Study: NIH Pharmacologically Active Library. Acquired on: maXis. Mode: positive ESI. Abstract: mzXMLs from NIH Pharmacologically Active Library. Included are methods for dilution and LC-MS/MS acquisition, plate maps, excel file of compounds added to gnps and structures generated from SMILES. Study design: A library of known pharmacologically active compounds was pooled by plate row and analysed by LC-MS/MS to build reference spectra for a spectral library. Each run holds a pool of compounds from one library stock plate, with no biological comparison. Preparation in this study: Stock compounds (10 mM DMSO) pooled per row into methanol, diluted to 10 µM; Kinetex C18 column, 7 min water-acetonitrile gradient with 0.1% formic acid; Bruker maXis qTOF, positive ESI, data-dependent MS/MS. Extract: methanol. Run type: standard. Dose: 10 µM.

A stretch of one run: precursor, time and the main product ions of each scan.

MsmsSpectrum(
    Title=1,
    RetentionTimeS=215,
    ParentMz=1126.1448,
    productMz=[205.130,178.121,803.182,301.208,318.006,206.123,760.815,205.057,206.139,384.826,794.088,219.083,558.764,893.917,1058.684,172.061,566.824,223.140,206.134,329.143,657.450,945.028],
    int=[100,24,18,18,18,16,16,15,13,13,12,12,12,12,12,11,11,10,10,10,10,9]
)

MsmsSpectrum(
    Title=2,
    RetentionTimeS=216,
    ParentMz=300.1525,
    productMz=[300.151,284.117,285.124,269.108,286.125,283.126,267.099,192.076,268.098,206.079,270.116,49.917,127.007,221.102,233.771,282.309,182.089,233.853,196.079,115.092,205.075,223.110],
    int=[100,59,40,14,11,8,6,5,5,5,5,4,4,4,4,3,3,3,3,3,3,3]
)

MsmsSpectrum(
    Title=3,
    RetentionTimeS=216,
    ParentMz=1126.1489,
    productMz=[205.132,178.118,155.910,115.066,565.370,870.620,428.839,89.925,943.267,103.986,205.048,217.836,157.090,775.882,569.599,816.976,833.872,674.734,593.728,176.834,677.975,662.835],
    int=[100,31,24,22,21,19,17,16,16,16,16,16,15,15,15,15,15,14,14,14,14,13]
)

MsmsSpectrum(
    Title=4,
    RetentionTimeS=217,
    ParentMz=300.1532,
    productMz=[300.150,284.119,285.126,269.109,223.109,286.122,180.074,270.114,268.096,196.098,267.101,224.130,258.117,240.087,272.915,285.167,192.073,232.109,260.122,244.088,221.099,174.045],
    int=[100,90,27,26,12,6,6,5,4,4,4,4,3,3,3,3,3,3,3,3,2,2]
)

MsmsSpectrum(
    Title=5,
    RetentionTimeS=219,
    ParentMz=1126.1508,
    productMz=[205.130,206.136,178.122,682.927,209.112,464.506,619.015,213.876,231.064,944.010,363.857,759.131,901.711,709.811,789.998,861.950,606.859,644.739,834.602,705.850,715.975,1023.958],
    int=[100,26,23,13,11,10,10,9,9,9,9,9,9,8,8,8,8,8,8,8,8,8]
)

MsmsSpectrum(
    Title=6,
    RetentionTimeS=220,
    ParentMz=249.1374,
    productMz=[192.115,249.135,193.121,204.077,134.069,61.058,194.107,138.088,116.989,147.077,124.055,164.116,126.040,135.071,163.093,125.841,124.043,191.038,124.046,167.919,181.070,100.112],
    int=[100,50,47,27,25,25,24,23,23,23,22,22,21,21,20,20,19,18,17,17,15,15]
)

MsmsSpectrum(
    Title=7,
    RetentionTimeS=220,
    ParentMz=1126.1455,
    productMz=[205.129,206.134,132.988,152.934,179.134,178.128,226.947,943.988,717.633,202.092,248.091,730.911,712.741,431.113,845.545,878.925,1073.897,171.964,829.630,944.981,432.126,780.740],
    int=[100,35,27,26,25,24,24,23,22,22,22,21,20,19,18,18,18,18,17,17,16,16]
)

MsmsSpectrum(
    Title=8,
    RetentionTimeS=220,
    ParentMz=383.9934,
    productMz=[205.130,178.121,156.136,183.149,252.951,204.989,182.985,220.979,263.970,248.961,168.960,261.958,203.126,134.014,82.081,116.935,182.143,194.090,196.990,262.943,81.096,202.780],
    int=[100,32,17,10,10,10,9,8,8,8,8,8,7,7,7,7,7,7,7,7,7,7]
)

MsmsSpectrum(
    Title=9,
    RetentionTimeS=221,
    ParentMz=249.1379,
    productMz=[192.112,249.138,163.085,177.090,164.093,193.133,181.076,51.947,122.100,148.076,193.115,96.085,81.935,146.108,107.049,137.110,124.048,193.122,135.090,165.092,109.035,149.053],
    int=[100,60,38,27,24,17,15,15,14,14,13,13,12,12,12,12,11,11,11,10,10,10]
)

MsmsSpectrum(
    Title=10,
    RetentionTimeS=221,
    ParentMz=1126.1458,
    productMz=[205.130,944.005,141.846,361.030,206.132,797.670,178.123,622.700,516.424,730.696,738.702,288.908,291.122,627.736,981.247,159.079,738.740,766.415,575.729,945.770,453.934,355.868],
    int=[100,27,22,21,20,18,17,15,15,15,14,13,13,12,12,12,11,11,11,11,10,10]
)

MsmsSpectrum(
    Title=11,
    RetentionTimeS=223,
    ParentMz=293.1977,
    productMz=[212.093,194.083,202.831,175.116,57.958,139.040,230.105,128.047,154.071,114.091,140.109,185.053,150.029,92.066,123.119,193.126,124.117,110.068,171.068,265.126,262.956,240.128],
    int=[100,62,33,33,29,28,28,27,26,25,25,25,24,24,24,24,23,23,23,23,22,22]
)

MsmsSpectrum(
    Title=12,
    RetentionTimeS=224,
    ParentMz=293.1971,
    productMz=[212.093,194.086,230.109,248.117,153.060,81.072,175.118,193.120,97.002,244.085,211.132,114.091,115.008,157.052,117.953,139.045,171.073,239.109,136.970,252.951,138.125,156.141],
    int=[100,35,35,24,21,16,16,15,14,14,13,13,13,13,13,12,12,12,12,11,11,10]
)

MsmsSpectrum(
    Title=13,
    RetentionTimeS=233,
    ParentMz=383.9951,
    productMz=[205.129,183.982,252.945,248.962,206.975,157.015,131.964,251.974,263.958,270.916,295.166,114.035,156.985,130.021,202.038,257.965,166.026,253.956,260.954,229.982,266.908,261.963],
    int=[100,89,81,74,68,56,53,52,51,51,48,47,46,46,46,45,44,44,43,42,42,41]
)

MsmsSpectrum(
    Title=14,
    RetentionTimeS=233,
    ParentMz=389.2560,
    productMz=[149.024,206.135,143.095,387.227,52.950,189.950,167.038,154.049,263.961,86.016,179.115,131.003,131.072,207.140,264.967,281.975,123.092,159.004,178.120,194.972,205.133,247.042],
    int=[100,66,56,50,46,46,45,44,44,43,37,36,36,35,35,34,33,33,32,30,29,29]
)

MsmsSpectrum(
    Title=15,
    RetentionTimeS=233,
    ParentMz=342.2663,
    productMz=[181.063,340.222,189.032,182.073,248.957,261.142,153.003,138.825,187.124,158.099,152.065,181.006,200.990,221.929,267.940,121.003,185.139,267.155,340.196,116.108,214.179,166.078],
    int=[100,32,31,30,27,26,25,25,24,23,22,22,22,22,21,19,19,19,17,17,15,14]
)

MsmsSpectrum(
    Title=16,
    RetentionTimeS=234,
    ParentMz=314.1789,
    productMz=[176.105,133.845,277.100,130.066,146.099,160.029,174.092,95.087,185.066,201.061,158.054,278.955,142.900,260.056,91.057,156.081,177.035],
    int=[100,44,38,36,35,33,31,30,28,28,27,22,21,20,20,20,7]
)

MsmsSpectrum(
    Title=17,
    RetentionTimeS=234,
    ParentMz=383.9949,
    productMz=[262.972,250.950,205.133,220.979,261.961,204.983,200.967,166.030,184.136,210.126,205.077,138.010,206.982,165.026,267.090,268.961,275.968,201.956,210.970,263.960,137.019,140.996],
    int=[100,97,91,88,86,84,73,67,63,63,61,60,60,57,57,57,55,54,54,54,53,53]
)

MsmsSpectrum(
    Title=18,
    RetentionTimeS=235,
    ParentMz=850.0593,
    productMz=[808.001,809.040,135.002,419.848,683.364,223.098,666.231,319.943,427.966,245.028,426.855,514.092,281.978,537.383,651.350,459.731,624.518,154.061,676.017,676.995,318.012,808.994],
    int=[100,41,37,36,34,31,31,30,30,28,28,28,26,26,26,25,25,24,24,24,24,24]
)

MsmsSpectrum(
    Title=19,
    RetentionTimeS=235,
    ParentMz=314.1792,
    productMz=[176.107,91.056,131.073,130.064,117.075,174.094,177.110,133.061,105.075,132.080,116.065,115.055,128.061,104.055,191.980,306.119,143.078,154.018,178.115,196.841,58.076,92.056],
    int=[100,46,42,39,31,26,21,18,17,16,15,15,14,13,12,12,11,11,11,11,11,11]
)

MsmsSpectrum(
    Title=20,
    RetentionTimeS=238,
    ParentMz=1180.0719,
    productMz=[259.056,143.086,156.953,763.898,73.015,260.092,922.974,835.160,765.615,385.240,477.199,883.771,944.981,1072.633,1118.839,595.028,375.019,780.679,948.630,259.906,733.701,788.864],
    int=[100,25,22,21,18,18,18,17,16,16,16,16,15,15,15,15,14,14,14,13,13,13]
)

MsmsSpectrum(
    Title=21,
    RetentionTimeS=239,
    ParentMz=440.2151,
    productMz=[121.066,333.160,196.076,334.166,197.084,104.879,130.071,156.086,291.145,113.946,122.071,170.095,425.211,171.098,198.097,136.098,423.252,102.043,183.089,330.089,207.134,331.657],
    int=[100,78,45,31,28,23,22,21,21,18,18,18,18,18,18,17,17,16,15,15,15,15]
)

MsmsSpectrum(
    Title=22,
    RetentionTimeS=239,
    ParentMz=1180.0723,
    productMz=[259.056,943.985,260.063,719.750,107.971,283.119,343.206,891.407,560.925,191.016,259.123,596.742,923.154,942.075,764.794,1092.611,584.784,944.978,879.125,892.762,946.019,256.965],
    int=[100,32,27,15,14,13,13,13,12,12,12,11,11,11,10,10,10,10,10,9,9,9]
)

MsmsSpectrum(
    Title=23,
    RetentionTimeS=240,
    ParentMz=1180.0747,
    productMz=[259.060,260.065,943.977,512.906,827.836,263.143,652.819,311.055,405.973,749.646,872.029,231.258,277.070,738.111,752.968,794.940,692.761,906.827,723.991,947.048,984.503,258.118],
    int=[100,29,22,17,15,13,12,11,11,11,11,10,10,10,10,10,10,10,9,9,9,9]
)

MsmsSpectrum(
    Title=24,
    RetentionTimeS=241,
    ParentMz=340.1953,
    productMz=[181.065,182.065,85.994,154.002,236.009,142.940,152.062,107.026,221.058,194.922,276.146,140.146,283.058,157.017,305.322,338.220,79.920,75.894,181.124],
    int=[100,23,16,13,13,12,12,11,11,10,10,10,9,8,8,7,5,4,2]
)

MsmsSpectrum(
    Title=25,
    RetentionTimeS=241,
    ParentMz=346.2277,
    productMz=[230.140,174.076,129.081,286.201,116.073,112.054,175.071,229.072,194.939,102.059,158.120,204.120,132.069,231.141,202.105,305.155,115.055,168.823,195.097,330.100,235.783,198.947],
    int=[100,66,27,24,22,21,21,21,20,20,20,20,19,19,18,18,16,15,15,15,12,11]
)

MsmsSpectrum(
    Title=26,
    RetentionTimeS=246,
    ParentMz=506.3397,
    productMz=[324.197,167.086,325.201,112.112,168.090,130.124,110.097,118.027,166.068,152.061,112.132,128.077,324.107,165.007,231.833,115.913,182.175,166.920,323.910,358.810,133.880,129.110],
    int=[100,86,48,34,24,17,11,10,10,10,9,9,9,9,8,8,8,8,8,8,8,7]
)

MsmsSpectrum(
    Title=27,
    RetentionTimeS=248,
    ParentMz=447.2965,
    productMz=[447.293,177.054,238.840,92.015,293.933,251.094,417.255,216.085,255.124,315.727,371.742,386.240,247.089,379.891,387.238,339.085,168.989,248.872,273.191,248.088,262.134,445.269],
    int=[100,36,30,30,29,27,27,25,25,24,24,22,20,20,20,19,19,19,18,13,12,11]
)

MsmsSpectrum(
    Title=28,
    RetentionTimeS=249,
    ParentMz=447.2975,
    productMz=[447.297,270.972,257.942,123.083,214.949,263.956,365.910,159.909,271.975,261.966,270.932,310.133,324.993,351.940,405.983,223.988,300.863,359.228,397.885,287.172,314.936,363.914],
    int=[100,27,23,22,22,21,21,21,20,19,19,19,19,19,18,18,18,18,18,17,17,17]
)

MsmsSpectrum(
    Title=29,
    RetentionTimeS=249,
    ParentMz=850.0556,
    productMz=[807.989,675.996,808.997,298.203,126.091,202.964,699.872,507.826,380.442,222.994,261.960,517.872,341.945,373.298,322.007,592.080,125.993,809.823,217.956,439.985,712.173,227.034],
    int=[100,59,59,50,45,41,41,40,39,38,38,38,35,34,34,34,33,33,32,32,32,31]
)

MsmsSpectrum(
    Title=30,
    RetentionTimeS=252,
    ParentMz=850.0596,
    productMz=[808.001,543.957,675.984,254.968,699.051,466.812,583.943,569.998,583.774,702.285,759.799,257.945,421.984,607.864,556.799,676.995,747.751,304.075,808.969,242.105,380.892,470.086],
    int=[100,51,49,39,39,38,38,37,37,32,32,32,32,32,31,30,30,28,27,25,25,25]
)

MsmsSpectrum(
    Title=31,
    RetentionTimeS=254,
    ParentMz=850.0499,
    productMz=[807.998,473.960,129.061,473.878,537.766,672.792,542.299,753.307,765.631,431.958,461.004,511.082,626.704,614.783,315.947,320.912,626.330,388.979,563.985,467.225,495.057,582.107],
    int=[100,26,23,23,23,22,21,21,20,19,19,19,19,18,18,17,17,16,16,16,16,16]
)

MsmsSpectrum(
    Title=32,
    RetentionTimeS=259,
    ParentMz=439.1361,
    productMz=[195.092,221.108,196.094,269.128,222.112,205.941,220.972,94.061,145.047,217.888,193.070,168.076,181.027,110.020,178.080,93.061,196.117,206.088,437.259,197.115,151.055,148.050],
    int=[100,92,21,20,17,12,12,12,11,11,11,11,11,11,11,10,10,10,10,10,10,10]
)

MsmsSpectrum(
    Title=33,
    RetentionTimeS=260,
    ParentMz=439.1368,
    productMz=[221.106,195.092,127.021,233.107,196.090,222.111,252.122,223.091,203.080,166.070,251.116,120.044,235.111,250.123,269.121,118.984,169.087,266.963,167.120,133.061,176.071,207.171],
    int=[100,83,23,22,20,14,14,12,11,10,10,10,9,9,9,9,9,9,9,8,8,8]
)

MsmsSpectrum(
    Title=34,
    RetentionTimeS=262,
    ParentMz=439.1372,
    productMz=[195.093,221.108,206.083,233.106,222.110,184.097,196.095,109.011,168.081,208.100,224.096,223.084,120.052,185.106,130.064,145.054,217.087,211.087,223.120,176.069,158.057,269.132],
    int=[100,80,29,29,21,19,18,16,16,14,14,11,10,9,8,8,8,7,7,7,7,6]
)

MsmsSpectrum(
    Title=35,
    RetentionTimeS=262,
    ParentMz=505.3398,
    productMz=[505.334,181.083,426.707,215.115,454.242,198.038,236.122,96.920,237.108,390.244,401.183,180.152,277.007,217.081,359.851,166.062,197.943,389.167,503.288,220.993,174.100,332.879],
    int=[100,33,32,30,28,27,27,25,25,25,24,23,23,22,22,22,22,22,21,20,18,18]
)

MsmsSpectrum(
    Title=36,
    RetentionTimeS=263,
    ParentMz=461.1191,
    productMz=[147.999,106.069,277.023,255.051,144.097,323.226,123.010,180.102,233.035,93.066,326.083,186.091,251.005,149.988,164.108,247.975,273.056,335.193,133.089,325.082,213.068,234.075],
    int=[100,45,45,43,43,42,41,41,41,39,38,36,36,35,35,35,35,35,33,33,32,32]
)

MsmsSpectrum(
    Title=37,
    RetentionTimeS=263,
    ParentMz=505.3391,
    productMz=[505.334,399.924,345.133,213.997,178.027,139.885,112.118,465.441,163.149,167.072,255.153,316.056,213.975,275.059,52.951,450.006,309.866,420.007,459.236,138.057,271.017,272.129],
    int=[100,15,14,14,13,12,12,12,11,11,11,10,10,10,9,9,8,8,8,8,8,8]
)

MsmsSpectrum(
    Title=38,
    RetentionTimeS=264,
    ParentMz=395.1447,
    productMz=[149.021,195.089,209.132,295.190,133.967,246.866,223.789,106.005,206.084,251.008,275.918,283.849,160.881,221.105,286.942,347.199,198.997,279.953,146.072],
    int=[100,79,61,57,52,49,46,41,40,39,39,39,37,37,35,28,25,25,18]
)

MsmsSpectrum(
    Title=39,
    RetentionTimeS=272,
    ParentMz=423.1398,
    productMz=[235.124,206.085,208.093,219.094,193.070,204.080,120.047,164.854,253.133,197.107,116.065,221.108,331.229,194.098,195.085,161.081,93.060,236.128,420.329,119.045,188.067,189.084],
    int=[100,52,43,41,39,39,31,29,26,25,24,24,24,24,23,22,22,22,22,21,21,21]
)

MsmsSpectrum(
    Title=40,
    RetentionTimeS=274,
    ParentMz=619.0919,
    productMz=[359.018,361.015,619.085,369.016,360.020,183.041,371.009,370.010,299.984,289.990,221.034,368.969,183.103,313.218,103.958,297.985,281.176,300.983,362.016,159.828,232.015,105.952],
    int=[100,50,46,46,26,23,13,13,12,9,8,8,8,8,7,7,7,7,7,6,6,6]
)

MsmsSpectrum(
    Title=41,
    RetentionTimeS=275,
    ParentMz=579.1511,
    productMz=[301.067,319.077,302.070,301.691,113.997,174.050,280.103,250.183,332.186,264.161,326.872,190.867,319.035,279.194,281.029,339.261,240.109,240.167,240.936,241.217,281.911,304.179],
    int=[100,20,18,12,11,11,11,11,11,10,10,10,10,10,10,10,9,9,9,9,9,9]
)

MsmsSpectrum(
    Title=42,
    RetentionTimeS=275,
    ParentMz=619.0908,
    productMz=[359.017,369.013,361.018,619.083,371.005,183.043,360.016,362.022,289.986,108.945,370.019,184.048,500.318,190.123,218.062,198.046,358.953,93.074,262.979,200.054,95.013,196.057],
    int=[100,55,50,34,18,17,16,9,9,7,7,7,6,6,6,5,5,5,5,5,5,5]
)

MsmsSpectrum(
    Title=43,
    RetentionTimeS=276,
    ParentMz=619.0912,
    productMz=[359.018,361.018,619.082,360.021,371.005,369.013,362.018,183.043,389.238,131.964,247.135,359.081,133.963,445.269,147.089,282.971,162.037,117.983,155.100,341.041,279.968,222.258],
    int=[100,44,40,27,18,17,14,11,5,4,4,4,4,4,4,4,4,4,4,4,4,4]
)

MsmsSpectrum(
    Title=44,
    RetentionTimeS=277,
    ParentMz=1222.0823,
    productMz=[301.067,943.997,302.071,1001.593,281.206,250.176,319.080,511.141,465.488,723.669,155.093,143.891,390.201,104.977,135.001,345.199,304.331,648.716,906.917,303.155,656.862,760.930],
    int=[100,24,23,12,12,12,12,11,10,10,9,9,9,9,9,9,9,9,9,8,8,8]
)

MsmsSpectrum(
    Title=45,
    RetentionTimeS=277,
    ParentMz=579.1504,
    productMz=[301.068,334.410,163.085,302.165,202.106,240.155,155.001,221.037,273.145,156.071,456.085,145.049,248.094,442.359,128.954,191.016,268.187,451.828,577.377,233.113,249.780,304.328],
    int=[100,22,19,18,17,16,16,16,16,15,15,15,15,14,13,13,13,13,13,13,13,12]
)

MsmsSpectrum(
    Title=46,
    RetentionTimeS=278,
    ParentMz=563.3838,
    productMz=[563.379,146.034,221.135,250.180,273.171,298.203,538.758,272.297,195.072,279.087,319.241,430.278,332.041,140.071,366.862,415.824,132.983,488.336,507.354,288.921,396.259,423.223],
    int=[100,11,11,11,10,10,10,10,9,9,9,9,9,8,8,8,8,8,8,8,8,7]
)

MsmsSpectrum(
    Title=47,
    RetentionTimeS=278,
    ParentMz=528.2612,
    productMz=[250.180,371.861,137.063,449.259,136.014,261.119,267.132,384.174,279.078,432.242,305.141,316.067,440.716,225.118,145.047,327.116,379.825,431.187,150.969,216.987,251.178,482.399],
    int=[100,17,16,16,15,15,15,15,14,14,14,13,13,13,12,12,12,12,12,12,12,12]
)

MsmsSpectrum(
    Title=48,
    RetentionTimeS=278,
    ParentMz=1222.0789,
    productMz=[301.069,302.074,883.663,943.979,319.070,250.192,743.143,782.881,939.480,764.117,235.090,262.063,275.175,821.954,947.005,308.117,254.787,659.732,974.847,883.965,846.198,925.720],
    int=[100,34,34,34,33,31,31,30,29,28,28,28,28,28,28,27,26,26,26,25,24,24]
)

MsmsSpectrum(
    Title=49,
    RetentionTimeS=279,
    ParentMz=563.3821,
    productMz=[563.378,359.210,371.245,290.894,132.055,299.060,509.985,273.161,238.164,389.260,213.116,161.905,271.155,388.890,237.869,404.811,430.287,485.179,214.922,279.930,439.935,395.479],
    int=[100,3,3,3,3,3,3,2,2,2,2,2,2,2,2,2,2,2,2,2,2,2]
)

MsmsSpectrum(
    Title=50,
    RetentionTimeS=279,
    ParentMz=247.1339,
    productMz=[121.067,188.103,116.057,191.139,123.081,189.942,115.057,152.954],
    int=[100,59,50,45,37,36,32,32]
)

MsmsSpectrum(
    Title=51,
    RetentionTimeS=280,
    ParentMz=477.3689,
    productMz=[250.179,251.181,252.164,475.309,159.976,424.797,163.992,265.022,346.380,414.158,267.214,257.147,158.057,73.078,146.099,285.027,250.022,387.105,359.017,365.221,289.351,368.927],
    int=[100,25,19,19,17,15,14,14,14,12,12,12,11,10,10,10,9,9,9,8,8,8]
)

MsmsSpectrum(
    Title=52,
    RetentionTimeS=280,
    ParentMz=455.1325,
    productMz=[168.082,185.107,125.008,249.098,223.911,93.062,251.115,110.106,143.019,134.108,409.207,132.079,131.081,234.119,187.141,198.117,107.057,144.025,195.100,223.084,434.965,130.060],
    int=[100,93,45,43,31,31,30,28,28,28,28,27,27,26,26,26,25,24,24,24,23,23]
)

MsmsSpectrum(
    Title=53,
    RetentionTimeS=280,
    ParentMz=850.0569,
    productMz=[808.006,808.982,809.032,154.093,655.971,278.018,367.056,675.964,804.593,676.990,125.993,199.062,563.972,695.031,366.931,194.001,227.844,413.932,357.939,567.094,413.199,325.122],
    int=[100,93,62,35,35,31,31,31,31,29,28,27,27,27,27,25,25,25,24,24,24,23]
)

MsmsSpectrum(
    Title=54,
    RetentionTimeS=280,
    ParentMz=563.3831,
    productMz=[563.376,501.214,179.062,193.032,281.020,485.100,453.471,499.500,381.203,257.121,337.094,506.701,307.981,161.010,175.110,278.882,180.958,287.729,429.288,472.493,495.212,505.326],
    int=[100,3,3,3,3,3,3,3,3,2,2,2,2,2,2,2,2,2,2,2,2,2]
)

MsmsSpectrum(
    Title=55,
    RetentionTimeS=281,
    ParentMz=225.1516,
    productMz=[225.149,195.098,210.131,171.105,177.178,177.092,135.078,91.053,105.073,167.068,167.991,109.100,139.044,149.098,212.180,184.112,143.121,151.111,94.040,131.099,138.104,156.072],
    int=[100,68,50,45,39,36,30,29,29,26,26,24,24,24,24,23,23,23,22,22,22,22]
)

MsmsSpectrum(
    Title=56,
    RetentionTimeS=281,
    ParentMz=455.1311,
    productMz=[185.106,125.006,168.084,143.017,233.111,186.113,249.103,221.110,202.007,218.097,144.013,258.172,133.110,376.114,132.074,55.895,126.009,173.101,196.089,145.008,234.108,207.103],
    int=[100,99,65,61,56,50,47,41,30,27,26,26,26,26,25,24,24,24,24,23,23,23]
)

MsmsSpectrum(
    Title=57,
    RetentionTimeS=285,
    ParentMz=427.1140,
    productMz=[274.074,287.079,302.102,184.114,240.933,118.960,147.987,220.027,353.110,242.040,190.996,392.863,168.046,287.280,301.093,357.224,248.182,274.106,143.064,151.841,159.079,223.033],
    int=[100,47,38,32,30,26,26,24,24,23,22,22,22,22,21,21,20,20,20,20,20,20]
)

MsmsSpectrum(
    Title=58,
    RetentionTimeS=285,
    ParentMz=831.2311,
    productMz=[427.111,301.095,428.113,429.109,323.069,828.541,244.113,420.444,115.999,461.085,509.100,449.088,526.079,274.071,297.932,363.128,508.436,563.072,141.107,340.229,186.053,319.097],
    int=[100,55,36,22,16,12,10,9,9,9,9,9,9,8,8,8,8,8,8,8,8,8]
)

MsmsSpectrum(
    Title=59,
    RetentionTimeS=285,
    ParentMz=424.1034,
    productMz=[274.069,189.005,301.096,234.046,243.066,134.978,195.061,174.061,220.954,216.129,320.110,130.069,208.072,309.037,169.020,340.046,354.120,197.065,262.114,121.089,206.098,208.031],
    int=[100,67,61,54,53,50,50,45,45,44,44,44,44,43,42,40,40,39,39,38,38,38]
)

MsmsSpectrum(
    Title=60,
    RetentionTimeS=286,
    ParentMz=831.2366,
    productMz=[427.112,301.095,428.117,274.072,302.102,323.094,423.183,147.029,282.015,412.136,236.175,503.869,600.132,275.072,294.083,399.113,332.045,300.087,249.111,427.158,232.998,185.047],
    int=[100,68,33,28,26,21,18,17,17,17,16,16,16,16,16,15,15,14,13,13,13,12]
)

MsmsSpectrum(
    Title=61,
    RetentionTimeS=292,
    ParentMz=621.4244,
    productMz=[621.419,264.054,235.075,266.037,232.030,97.032,619.193,134.999,278.921,574.172,304.710,138.022,211.962,470.984,451.785,261.892,292.256,166.085,378.933,309.905,506.696,214.121],
    int=[100,10,8,6,6,6,6,6,6,6,5,5,5,5,5,5,5,5,5,4,4,4]
)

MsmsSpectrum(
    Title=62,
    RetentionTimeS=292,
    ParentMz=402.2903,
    productMz=[174.077,230.138,286.204,231.144,102.055,342.262,159.132,287.205,164.964,206.095,175.079,175.102,335.043,274.921,302.190,176.075,176.046,214.972,343.191,149.141,168.076,236.257],
    int=[100,90,47,28,28,19,16,15,15,15,14,14,14,14,14,13,13,13,13,12,12,12]
)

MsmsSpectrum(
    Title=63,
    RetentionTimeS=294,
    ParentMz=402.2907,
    productMz=[174.075,175.080,230.135,95.102,88.867,158.118,178.054,185.085,102.059,208.074,305.176,326.847,269.065,191.104,259.177,145.978,153.067,211.079,247.120,288.955,194.067,286.200],
    int=[100,85,79,60,59,54,54,54,53,52,51,49,48,47,47,45,45,44,44,44,43,43]
)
